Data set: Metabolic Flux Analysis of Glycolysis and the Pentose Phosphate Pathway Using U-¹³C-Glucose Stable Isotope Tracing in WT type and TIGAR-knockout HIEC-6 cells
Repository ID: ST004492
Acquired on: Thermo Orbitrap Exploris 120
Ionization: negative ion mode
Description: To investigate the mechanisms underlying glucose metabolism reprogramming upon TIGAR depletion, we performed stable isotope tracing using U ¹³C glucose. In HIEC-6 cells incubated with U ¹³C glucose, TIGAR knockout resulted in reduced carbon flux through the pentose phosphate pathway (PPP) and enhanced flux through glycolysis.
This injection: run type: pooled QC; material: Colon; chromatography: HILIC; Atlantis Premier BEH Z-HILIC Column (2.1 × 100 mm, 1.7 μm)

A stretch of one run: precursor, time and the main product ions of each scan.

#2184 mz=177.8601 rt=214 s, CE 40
59.0138 [51],
68.9053 [32],
70.9915 [29],
109.0779 [30],
141.8685 [39],
177.8604 [999]

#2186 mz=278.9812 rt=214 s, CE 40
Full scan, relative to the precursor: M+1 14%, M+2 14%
100.9337 [761],
115.9209 [69],
116.9286 [179],
126.9494 [83],
154.9441 [150],
201.0716 [254],
202.0788 [999],
203.0872 [918],
242.9619 [95],
278.9795 [75]

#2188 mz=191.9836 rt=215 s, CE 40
59.0139 [999],
61.9882 [56],
68.0411 [53],
82.0280 [53],
132.8652 [71],
132.9712 [108],
176.9605 [129]

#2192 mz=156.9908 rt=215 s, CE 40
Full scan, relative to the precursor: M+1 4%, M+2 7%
59.0138 [999]

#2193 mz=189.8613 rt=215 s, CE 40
58.0546 [239],
122.6721 [233],
130.8685 [999],
145.8928 [719]

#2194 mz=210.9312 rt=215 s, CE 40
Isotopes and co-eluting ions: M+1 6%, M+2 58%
59.0140 [548],
68.9961 [50],
106.9207 [51],
107.9284 [356],
151.9182 [360],
166.9415 [59],
201.0720 [396],
202.0788 [999],
202.9791 [33],
203.0875 [896]

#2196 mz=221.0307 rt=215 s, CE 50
59.0140 [46],
60.9488 [40],
66.0853 [39],
178.9841 [257],
196.9948 [52],
201.0713 [351],
202.0788 [939],
203.0508 [44],
203.0869 [999],
221.0327 [95]

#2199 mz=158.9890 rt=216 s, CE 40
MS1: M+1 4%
59.0139 [999],
61.0180 [54],
99.9259 [42],
114.9204 [118],
114.9493 [75],
116.9287 [229]

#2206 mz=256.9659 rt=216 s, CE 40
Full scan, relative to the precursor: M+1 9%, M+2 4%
59.0139 [999],
156.9911 [47],
158.9900 [43],
201.0721 [217],
202.0788 [592],
203.0866 [549]

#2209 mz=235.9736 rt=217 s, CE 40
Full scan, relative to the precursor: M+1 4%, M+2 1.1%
59.0139 [999],
60.0173 [67],
133.9680 [49],
177.9578 [42],
201.0715 [70],
202.0788 [172],
203.0872 [170]

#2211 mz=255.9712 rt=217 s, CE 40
56.8930 [34],
59.0139 [468],
60.0173 [163],
69.9508 [32],
157.9952 [34],
201.0716 [375],
202.0788 [999],
203.0869 [894]

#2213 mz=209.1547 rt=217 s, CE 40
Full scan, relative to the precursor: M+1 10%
121.0304 [41],
201.0715 [324],
202.0788 [936],
203.0869 [999],
209.1552 [234]
